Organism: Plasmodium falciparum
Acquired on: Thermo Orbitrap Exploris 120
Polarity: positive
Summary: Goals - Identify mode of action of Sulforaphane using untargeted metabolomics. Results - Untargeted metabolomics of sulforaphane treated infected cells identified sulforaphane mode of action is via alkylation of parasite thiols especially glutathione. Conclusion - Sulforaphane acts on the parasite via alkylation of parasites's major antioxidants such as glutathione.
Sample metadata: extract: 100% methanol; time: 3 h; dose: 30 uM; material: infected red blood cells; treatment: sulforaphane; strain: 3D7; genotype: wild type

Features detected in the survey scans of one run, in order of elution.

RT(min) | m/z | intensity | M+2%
11.30 | 180.104 | 2.5e5 | -
11.30 | 184.127 | 2.2e5 | -
11.30 | 526.874 | 2.2e5 | -
11.31 | 435.146 | 8.5e5 | -
11.31 | 302.135 | 7.7e5 | -
11.31 | 378.146 | 5.2e5 | -
11.31 | 340.028 | 5.1e5 | -
11.31 | 342.133 | 3.4e5 | -
11.31 | 274.103 | 3.3e5 | -
11.31 | 330.073 | 2.0e5 | -
11.33 | 715.064 | 1.4e6 | -
11.33 | 335.064 | 8.6e5 | -
11.33 | 455.254 | 6.6e5 | -
11.33 | 762.597 | 3.8e5 | -
11.33 | 267.098 | 3.6e5 | -
11.33 | 112.050 | 3.3e5 | -
11.33 | 172.097 | 2.5e5 | -
11.34 | 428.037 | 2.2e6 | -
11.34 | 102.055 | 2.1e6 | -
11.34 | 519.114 | 7.6e5 | -
11.34 | 787.669 | 4.1e5 | -
11.34 | 699.255 | 2.2e5 | -
11.34 | 784.585 | 2.2e5 | -
11.36 | 711.070 | 1.5e6 | -
11.36 | 413.162 | 1.4e6 | -
11.36 | 270.083 | 8.1e5 | -
11.36 | 483.150 | 6.6e5 | -
11.36 | 110.071 | 6.3e5 | -
11.36 | 184.093 | 5.6e5 | -
11.36 | 511.096 | 4.9e5 | -
11.36 | 340.048 | 4.3e5 | -
11.36 | 291.093 | 3.1e5 | -
11.36 | 216.159 | 2.8e5 | -
11.37 | 195.080 | 9.5e5 | -
11.37 | 147.072 | 9.4e5 | -
11.37 | 431.073 | 8.4e5 | -
11.37 | 378.070 | 5.7e5 | -
11.37 | 85.048 | 3.8e5 | -
11.37 | 340.245 | 3.6e5 | -
11.37 | 124.039 | 3.2e5 | -
11.37 | 245.061 | 3.1e5 | -
11.37 | 342.044 | 2.6e5 | -
11.37 | 774.601 | 2.4e5 | -
11.37 | 198.124 | 2.4e5 | -
11.37 | 308.064 | 2.3e5 | -
11.37 | 365.207 | 2.3e5 | -
11.39 | 289.093 | 1.5e6 | -
11.39 | 214.099 | 5.2e5 | -
11.39 | 669.180 | 4.6e5 | -
11.39 | 359.168 | 3.3e5 | -
11.39 | 147.084 | 3.2e5 | -
11.39 | 363.188 | 3.0e5 | -
11.39 | 707.076 | 2.7e5 | -
11.39 | 787.605 | 2.6e5 | -
11.39 | 198.149 | 2.5e5 | -
11.39 | 244.094 | 2.4e5 | -
11.39 | 450.019 | 2.3e5 | -
11.39 | 447.138 | 2.2e5 | -
11.39 | 167.093 | 2.1e5 | -
11.39 | 259.165 | 2.0e5 | -
11.40 | 713.067 | 1.8e6 | -
11.40 | 186.106 | 1.1e6 | -
11.40 | 709.073 | 8.4e5 | -
11.40 | 341.149 | 7.0e5 | -
11.40 | 241.155 | 3.8e5 | -
11.40 | 383.218 | 3.2e5 | -
11.40 | 116.071 | 2.9e5 | -
11.40 | 177.043 | 2.4e5 | -
11.40 | 245.205 | 2.0e5 | -
11.42 | 300.084 | 1.4e6 | -
11.42 | 147.072 | 1.2e6 | -
11.42 | 239.139 | 1.1e6 | -
11.42 | 717.061 | 8.7e5 | -
11.42 | 202.107 | 6.6e5 | -
11.42 | 173.021 | 5.5e5 | -
11.42 | 435.166 | 4.3e5 | -
11.42 | 179.041 | 3.2e5 | -
11.42 | 531.251 | 2.8e5 | -
11.42 | 171.076 | 2.3e5 | -
11.42 | 798.223 | 2.1e5 | -
11.43 | 212.090 | 7.0e5 | -
11.43 | 245.107 | 3.1e5 | -
11.43 | 352.124 | 2.7e5 | -
11.43 | 322.066 | 2.4e5 | -
11.43 | 225.123 | 2.3e5 | -
11.43 | 80.037 | 2.1e5 | -
11.45 | 398.325 | 1.5e6 | -
11.45 | 229.088 | 6.2e5 | -
11.45 | 212.089 | 6.1e5 | -
11.45 | 213.095 | 5.9e5 | -
11.45 | 293.146 | 4.1e5 | -
11.45 | 195.123 | 2.9e5 | -
11.45 | 212.104 | 2.7e5 | -
11.45 | 508.110 | 2.4e5 | -
11.45 | 227.169 | 2.4e5 | -
11.46 | 101.071 | 2.2e6 | -
11.46 | 232.092 | 7.9e5 | -
11.46 | 146.092 | 7.7e5 | -
11.46 | 446.154 | 5.5e5 | -
11.46 | 441.184 | 4.4e5 | -
11.46 | 719.058 | 4.0e5 | -
11.46 | 535.164 | 3.6e5 | -
11.46 | 790.623 | 3.5e5 | -
11.46 | 215.094 | 3.0e5 | -
11.46 | 759.573 | 2.8e5 | -
11.46 | 517.182 | 2.6e5 | -
11.46 | 409.154 | 2.4e5 | -
11.46 | 149.023 | 2.3e5 | -
11.46 | 436.158 | 2.3e5 | -
11.46 | 566.428 | 2.2e5 | -
11.48 | 147.080 | 1.5e6 | 73
11.48 | 212.102 | 5.5e5 | -
11.48 | 474.202 | 2.4e5 | -
11.49 | 117.139 | 9.1e5 | -
11.49 | 340.272 | 4.2e5 | -
11.49 | 246.110 | 2.8e5 | -
11.49 | 191.040 | 2.5e5 | -
11.51 | 147.073 | 1.7e6 | -
11.51 | 169.058 | 1.1e6 | -
11.51 | 325.043 | 8.4e5 | -
11.51 | 398.827 | 8.0e5 | -
11.51 | 257.149 | 4.2e5 | -
11.51 | 412.796 | 3.6e5 | -
11.52 | 147.079 | 1.7e6 | -
11.52 | 453.360 | 7.8e5 | -
11.52 | 212.101 | 6.4e5 | -
11.52 | 762.246 | 5.2e5 | -
11.52 | 679.543 | 4.2e5 | -
11.52 | 458.081 | 3.0e5 | -
11.54 | 608.089 | 6.4e5 | -
11.54 | 265.886 | 6.1e5 | -
11.54 | 454.848 | 3.0e5 | -
11.54 | 297.242 | 2.1e5 | -
11.55 | 532.199 | 1.7e6 | -
11.55 | 88.039 | 7.4e5 | -
11.55 | 227.183 | 3.3e5 | -
11.55 | 146.081 | 2.8e5 | -
11.55 | 288.104 | 2.6e5 | -
11.55 | 190.107 | 2.4e5 | -
11.55 | 347.025 | 2.2e5 | -
11.55 | 147.086 | 2.1e5 | -
11.57 | 763.250 | 3.4e5 | -
11.57 | 227.168 | 3.3e5 | -
11.57 | 276.119 | 2.5e5 | -
11.57 | 476.143 | 2.5e5 | -
11.57 | 74.024 | 2.3e5 | -
11.58 | 285.035 | 3.5e5 | -
11.58 | 193.134 | 2.3e5 | -
11.58 | 168.069 | 2.2e5 | -
11.58 | 268.086 | 2.2e5 | -
11.58 | 111.055 | 2.1e5 | -
11.60 | 341.193 | 3.6e5 | -
11.60 | 266.220 | 3.2e5 | -
11.60 | 375.239 | 2.6e5 | -
11.60 | 205.082 | 2.5e5 | -
11.60 | 394.075 | 2.1e5 | -
11.60 | 443.163 | 2.1e5 | -
11.60 | 124.087 | 2.1e5 | -
11.61 | 418.205 | 1.0e6 | -
11.61 | 340.245 | 5.8e5 | -
11.61 | 651.146 | 5.2e5 | 34
11.61 | 145.097 | 4.4e5 | -
11.61 | 178.009 | 2.5e5 | -
11.61 | 272.172 | 2.4e5 | -
11.61 | 598.418 | 2.1e5 | -
11.61 | 330.073 | 2.1e5 | -
11.61 | 301.179 | 2.0e5 | -
11.63 | 86.060 | 9.3e5 | -
11.63 | 128.071 | 6.3e5 | -
11.63 | 532.121 | 2.9e5 | -
11.64 | 349.054 | 2.2e6 | -
11.64 | 87.044 | 8.4e5 | -
11.64 | 211.084 | 4.6e5 | -
11.64 | 245.186 | 3.9e5 | -
11.64 | 116.034 | 3.5e5 | -
11.64 | 457.169 | 3.1e5 | -
11.64 | 137.046 | 2.3e5 | -
11.64 | 166.050 | 2.2e5 | -
11.64 | 167.093 | 2.1e5 | -
11.64 | 472.376 | 2.0e5 | -
11.64 | 228.207 | 2.0e5 | -
11.64 | 526.874 | 2.0e5 | -
11.66 | 341.764 | 1.4e6 | -
11.66 | 248.160 | 4.2e5 | -
11.66 | 697.212 | 3.7e5 | -
11.66 | 333.151 | 3.6e5 | -
11.66 | 390.199 | 3.2e5 | -
11.66 | 315.159 | 3.0e5 | -
11.66 | 391.157 | 2.5e5 | -
11.66 | 760.536 | 2.2e5 | -
11.66 | 283.019 | 2.1e5 | -
11.67 | 340.272 | 5.9e5 | -
11.67 | 371.036 | 5.0e5 | -
11.67 | 420.147 | 3.0e5 | -
11.67 | 461.199 | 2.9e5 | -
11.67 | 340.240 | 2.5e5 | -
11.69 | 203.114 | 5.8e5 | -
11.69 | 277.199 | 3.1e5 | -
11.69 | 481.108 | 2.9e5 | -
11.69 | 794.421 | 2.6e5 | -
11.69 | 229.182 | 2.6e5 | -
11.70 | 74.096 | 1.7e6 | -
11.70 | 216.063 | 2.2e5 | -
11.70 | 213.178 | 2.2e5 | -
11.72 | 272.233 | 6.7e5 | -
11.72 | 87.055 | 5.2e5 | -
11.72 | 414.164 | 3.8e5 | -
11.72 | 319.272 | 3.2e5 | -
11.72 | 428.276 | 2.6e5 | -
11.73 | 518.184 | 1.8e6 | 10
11.73 | 75.613 | 1.1e6 | -
11.73 | 432.307 | 9.5e5 | -
11.73 | 418.291 | 8.6e5 | -
11.73 | 725.573 | 6.5e5 | -
11.73 | 177.025 | 5.2e5 | -
11.73 | 231.105 | 4.5e5 | -
11.73 | 679.550 | 4.2e5 | -
11.73 | 497.337 | 3.7e5 | -
11.73 | 231.090 | 3.6e5 | -
11.73 | 134.064 | 3.3e5 | -
11.73 | 400.244 | 2.8e5 | -
11.73 | 309.129 | 2.6e5 | -
11.73 | 300.265 | 2.4e5 | -
11.73 | 359.156 | 2.2e5 | -
11.73 | 836.232 | 2.2e5 | -
11.73 | 259.165 | 2.1e5 | -
11.75 | 453.327 | 7.6e5 | -
11.76 | 616.177 | 1.8e6 | -
11.76 | 155.043 | 1.0e6 | -
11.76 | 453.316 | 3.7e5 | -
11.76 | 331.254 | 3.5e5 | -
11.76 | 276.728 | 2.9e5 | -
11.76 | 279.159 | 2.8e5 | -
11.76 | 342.265 | 2.8e5 | -
11.78 | 326.049 | 4.6e5 | -
11.78 | 232.095 | 4.1e5 | -
11.78 | 213.123 | 3.5e5 | -
11.78 | 226.180 | 2.7e5 | -
11.78 | 243.170 | 2.5e5 | -
11.78 | 836.126 | 2.5e5 | -
11.78 | 331.111 | 2.4e5 | -
11.78 | 160.097 | 2.1e5 | -
11.78 | 614.181 | 2.0e5 | -
11.79 | 413.790 | 3.8e5 | -
11.79 | 347.167 | 2.8e5 | -
11.79 | 253.080 | 2.5e5 | -
11.79 | 358.122 | 2.0e5 | -
11.81 | 191.066 | 6.4e5 | -
11.83 | 724.570 | 1.6e6 | -
11.83 | 453.323 | 7.4e5 | -
11.83 | 233.101 | 3.8e5 | -
11.83 | 396.219 | 3.6e5 | -
11.83 | 227.168 | 3.6e5 | -
11.83 | 451.094 | 3.1e5 | -
11.83 | 279.093 | 2.3e5 | -
11.84 | 112.087 | 8.0e5 | -
11.84 | 235.092 | 6.6e5 | -
11.84 | 72.044 | 5.7e5 | -
11.84 | 429.112 | 3.6e5 | -
11.86 | 100.112 | 6.6e5 | -
11.86 | 283.045 | 5.7e5 | -
11.86 | 367.165 | 3.7e5 | -
11.86 | 794.271 | 3.6e5 | -
11.86 | 239.149 | 3.4e5 | -
11.86 | 835.913 | 3.4e5 | -
11.86 | 348.773 | 3.1e5 | -
11.86 | 419.295 | 2.2e5 | -
11.87 | 213.048 | 3.5e5 | -
11.87 | 180.105 | 2.2e5 | -
11.87 | 314.220 | 2.1e5 | -
11.87 | 405.200 | 2.0e5 | -
11.89 | 89.071 | 1.5e6 | -
11.89 | 475.873 | 4.1e5 | -
11.89 | 453.370 | 3.6e5 | -
11.89 | 340.774 | 2.9e5 | -
11.89 | 299.221 | 2.6e5 | -
11.89 | 231.134 | 2.0e5 | -
11.90 | 305.027 | 6.1e5 | -
11.90 | 353.114 | 2.2e5 | -
11.90 | 143.154 | 2.2e5 | -
11.92 | 327.009 | 5.0e5 | -
11.92 | 621.384 | 3.4e5 | -
11.92 | 410.769 | 2.9e5 | -
11.92 | 469.339 | 2.4e5 | -
11.93 | 349.265 | 1.3e6 | -
11.93 | 227.677 | 9.7e5 | -
11.93 | 453.365 | 7.7e5 | -
11.93 | 324.059 | 6.6e5 | -
11.93 | 164.008 | 6.4e5 | -
11.93 | 215.175 | 4.0e5 | -
11.93 | 348.257 | 3.6e5 | -
11.93 | 656.253 | 3.4e5 | -
11.95 | 627.433 | 4.0e5 | -
11.95 | 341.054 | 3.1e5 | -
11.95 | 257.153 | 2.8e5 | -
11.95 | 348.991 | 2.7e5 | -
11.95 | 760.423 | 2.6e5 | -
11.95 | 836.076 | 2.0e5 | -
11.96 | 445.165 | 2.2e6 | 11
11.96 | 276.196 | 1.3e6 | -
11.96 | 185.990 | 6.8e5 | -
11.96 | 340.273 | 6.4e5 | -
11.96 | 178.059 | 2.2e5 | -
11.98 | 250.051 | 1.0e6 | -
11.98 | 207.972 | 4.7e5 | -
11.98 | 207.124 | 2.4e5 | -
11.98 | 446.323 | 2.2e5 | -
11.98 | 235.913 | 2.2e5 | -
11.98 | 356.255 | 2.2e5 | -
11.99 | 74.096 | 2.0e6 | -
11.99 | 198.085 | 1.3e6 | -
11.99 | 319.072 | 1.0e6 | -
11.99 | 610.233 | 8.9e5 | -
11.99 | 76.039 | 5.7e5 | -
11.99 | 352.701 | 4.0e5 | -
11.99 | 417.138 | 2.9e5 | -
11.99 | 409.173 | 2.7e5 | -
11.99 | 377.620 | 2.5e5 | -
11.99 | 247.965 | 2.4e5 | -
11.99 | 363.036 | 2.3e5 | -
11.99 | 332.057 | 2.2e5 | -
11.99 | 576.193 | 2.0e5 | -
11.99 | 319.161 | 2.0e5 | -
12.01 | 597.161 | 1.1e6 | -
12.01 | 122.081 | 9.3e5 | -
12.01 | 128.953 | 4.4e5 | -
12.01 | 229.182 | 3.4e5 | -
12.01 | 686.230 | 2.9e5 | -
12.01 | 808.249 | 2.6e5 | -
12.01 | 782.568 | 2.6e5 | -
12.01 | 472.357 | 2.5e5 | -
12.01 | 415.619 | 2.1e5 | -
12.02 | 703.500 | 1.2e6 | -
12.02 | 72.081 | 1.1e6 | -
12.02 | 732.251 | 5.0e5 | -
12.02 | 333.169 | 3.3e5 | -
12.02 | 146.165 | 2.5e5 | -
12.02 | 679.481 | 2.4e5 | -
12.02 | 433.310 | 2.2e5 | -
12.02 | 679.463 | 2.1e5 | -
12.04 | 395.215 | 1.9e6 | -
12.04 | 89.071 | 1.6e6 | -
12.04 | 389.132 | 5.4e5 | -
12.04 | 77.944 | 5.0e5 | -
12.04 | 250.093 | 4.3e5 | -
12.04 | 212.090 | 2.5e5 | -
12.04 | 305.949 | 2.1e5 | -
12.05 | 502.251 | 2.1e6 | -
12.05 | 285.241 | 1.3e6 | -
12.05 | 349.767 | 5.8e5 | -
12.05 | 212.089 | 3.6e5 | -
12.05 | 113.071 | 2.9e5 | -
12.05 | 340.748 | 2.7e5 | -
12.05 | 283.967 | 2.7e5 | -
12.07 | 159.076 | 9.8e5 | -
12.07 | 298.097 | 2.9e5 | -
12.07 | 722.248 | 2.2e5 | -
12.07 | 88.039 | 2.0e5 | -
12.08 | 227.183 | 4.2e5 | -
12.08 | 794.220 | 3.7e5 | -
12.08 | 331.254 | 2.4e5 | -
12.08 | 453.376 | 2.1e5 | -
12.08 | 454.368 | 2.1e5 | -
12.08 | 500.817 | 2.0e5 | -
12.08 | 491.990 | 2.0e5 | -
12.10 | 118.061 | 3.0e5 | -
12.10 | 340.774 | 2.8e5 | -
12.10 | 794.321 | 2.3e5 | -
12.12 | 836.231 | 4.6e5 | -
12.12 | 380.858 | 2.6e5 | -
12.12 | 390.042 | 2.3e5 | -
12.12 | 213.095 | 2.1e5 | -
12.13 | 318.202 | 3.8e5 | -
12.13 | 460.825 | 3.8e5 | -
12.13 | 100.076 | 2.6e5 | -
12.15 | 340.249 | 8.1e5 | -
12.15 | 209.165 | 6.5e5 | -
12.15 | 192.032 | 6.3e5 | -
12.15 | 307.212 | 3.2e5 | -
12.15 | 350.049 | 2.4e5 | -
12.15 | 534.856 | 2.3e5 | -
12.15 | 760.220 | 2.1e5 | -
12.16 | 447.068 | 1.5e6 | -
12.16 | 270.083 | 7.5e5 | -
12.16 | 438.842 | 4.0e5 | -
12.16 | 436.879 | 3.6e5 | -
12.16 | 453.316 | 3.3e5 | -
12.16 | 836.020 | 2.7e5 | -
12.16 | 602.766 | 2.0e5 | -
12.18 | 240.925 | 7.2e5 | -
12.18 | 482.807 | 2.2e5 | -
12.19 | 227.183 | 3.2e5 | -
12.21 | 508.003 | 6.3e5 | -
12.21 | 262.140 | 4.2e5 | -
12.21 | 654.815 | 3.1e5 | -
12.21 | 340.774 | 2.4e5 | -
12.21 | 752.792 | 2.0e5 | -
12.22 | 338.902 | 4.1e5 | -
12.22 | 882.412 | 3.0e5 | -
12.22 | 774.774 | 2.5e5 | -
